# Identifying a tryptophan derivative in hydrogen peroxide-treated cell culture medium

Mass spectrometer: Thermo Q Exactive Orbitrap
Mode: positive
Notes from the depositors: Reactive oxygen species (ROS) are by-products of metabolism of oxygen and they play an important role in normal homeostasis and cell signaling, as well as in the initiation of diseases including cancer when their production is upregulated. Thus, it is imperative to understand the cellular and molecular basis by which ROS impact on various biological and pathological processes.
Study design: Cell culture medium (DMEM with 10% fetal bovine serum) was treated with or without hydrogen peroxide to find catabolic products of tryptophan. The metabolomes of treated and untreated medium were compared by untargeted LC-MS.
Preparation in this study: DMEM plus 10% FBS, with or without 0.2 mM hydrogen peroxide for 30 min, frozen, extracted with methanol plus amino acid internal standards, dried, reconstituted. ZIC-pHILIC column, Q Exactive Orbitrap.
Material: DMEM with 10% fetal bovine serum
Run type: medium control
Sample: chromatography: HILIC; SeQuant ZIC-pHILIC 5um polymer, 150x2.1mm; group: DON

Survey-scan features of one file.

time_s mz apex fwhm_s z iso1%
1482 706.3384 2.2e5 25 2 82
1482 707.8094 2.1e5 24 - -
1482 466.8410 2.0e5 22 - -
1482 885.2934 2.0e5 21 2 137
1482 605.7909 1.9e5 16 - -
1482 927.2845 1.8e5 14 2 64
1482 128.8745 1.8e5 23 - -
1482 475.8725 1.8e5 26 - -
1482 634.8186 1.8e5 21 - -
1482 874.3041 1.7e5 12 2 70
1482 771.7819 1.7e5 10 - -
1482 748.3293 1.7e5 25 2 84
1482 603.8184 1.6e5 19 - -
1482 812.3025 1.6e5 22 2 62
1482 413.8590 1.6e5 26 - -
1482 687.8003 1.4e5 18 - -
1482 318.7958 1.4e5 27 - -
1482 102.9745 1.4e5 24 - -
1482 296.8245 1.3e5 30 - -
1482 128.7764 1.2e5 20 - -
1482 969.2754 1.2e5 18 2 170
1482 495.8817 1.1e5 27 - -
1482 128.8467 1.1e5 31 - -
1482 398.8837 1.1e5 20 - -
1482 560.3558 1.1e5 14 2 54
1482 932.7009 9.9e4 18 - -
1482 866.7545 9.7e4 24 - -
1482 976.6667 8.3e4 17 - -
1482 980.2653 8.1e4 18 2 123
1482 910.7189 7.9e4 20 - -
1482 461.6226 7.8e4 29 - -
1482 697.3207 7.0e4 21 2 115
1482 628.3165 7.0e4 28 - -
1482 211.9511 6.9e4 12 - -
1482 958.2837 6.8e4 25 2 132
1482 666.3192 6.7e4 14 - -
1482 870.7021 6.6e4 22 - -
1482 128.9739 6.3e4 21 - -
1482 571.3471 6.2e4 22 - -
1482 848.7193 5.9e4 14 - -
1482 624.3295 5.8e4 18 - -
1482 128.9755 5.8e4 33 - -
1482 133.8418 5.7e4 33 - -
1482 835.7562 5.7e4 21 - -
1482 526.6628 5.7e4 28 - -
1482 128.9322 5.6e4 33 - -
1482 279.2507 5.2e4 29 - -
1482 380.7389 5.1e4 27 - -
1482 128.5517 4.6e4 22 - -
1482 447.3464 4.3e4 14 - -
1482 88.3561 4.0e4 30 - -
1484 760.7916 3.3e5 22 - -
1484 581.8367 3.1e5 22 - -
1484 780.8010 3.1e5 24 1 20
1484 528.8545 2.7e5 25 - -
1484 759.3207 2.7e5 18 2 65
1484 990.7559 2.7e5 17 - -
1484 801.3115 2.7e5 17 2 148
1484 665.8187 2.4e5 24 - -
1484 764.7372 2.4e5 19 - -
1484 843.3027 2.2e5 24 2 52
1484 497.8543 2.2e5 24 - -
1484 499.8266 2.1e5 24 - -
1484 999.7739 2.1e5 17 - -
1484 742.7558 2.0e5 20 - -
1484 104.0086 1.9e5 31 - -
1484 435.8540 1.9e5 25 - -
1484 832.3124 1.9e5 17 2 55
1484 854.2937 1.8e5 12 - -
1484 591.3567 1.7e5 19 2 46
1484 583.8095 1.6e5 16 - -
1484 667.7915 1.6e5 18 - -
1484 833.7832 1.6e5 18 - -
1484 466.8540 1.5e5 25 - -
1484 477.8449 1.4e5 12 - -
1484 625.7871 1.3e5 18 - -
1484 709.7825 1.1e5 12 - -
1484 549.3654 1.1e5 28 - -
1484 886.7645 1.1e5 20 - -
1484 444.8723 1.0e5 21 - -
1484 950.7373 1.0e5 20 - -
1484 954.6821 9.7e4 20 - -
1484 824.7647 9.5e4 19 - -
1484 813.7741 9.3e4 16 - -
1484 959.7562 9.2e4 21 - -
1484 781.3030 8.8e4 19 2 68
1484 519.8236 8.8e4 17 - -
1484 317.9150 8.6e4 21 - -
1484 129.3598 8.4e4 28 - -
1484 751.7733 8.2e4 20 - -
1484 678.7830 8.1e4 17 - -
1484 904.7823 7.7e4 28 - -
1484 353.4262 7.7e4 12 - -
1484 253.9615 7.5e4 25 - -
1484 186.9355 6.8e4 28 - -
1484 115.4044 6.5e4 24 - -
1484 866.7293 6.2e4 18 - -
1484 274.6605 5.8e4 30 - -
1484 248.9303 5.8e4 28 - -
1484 226.1921 5.3e4 30 - -
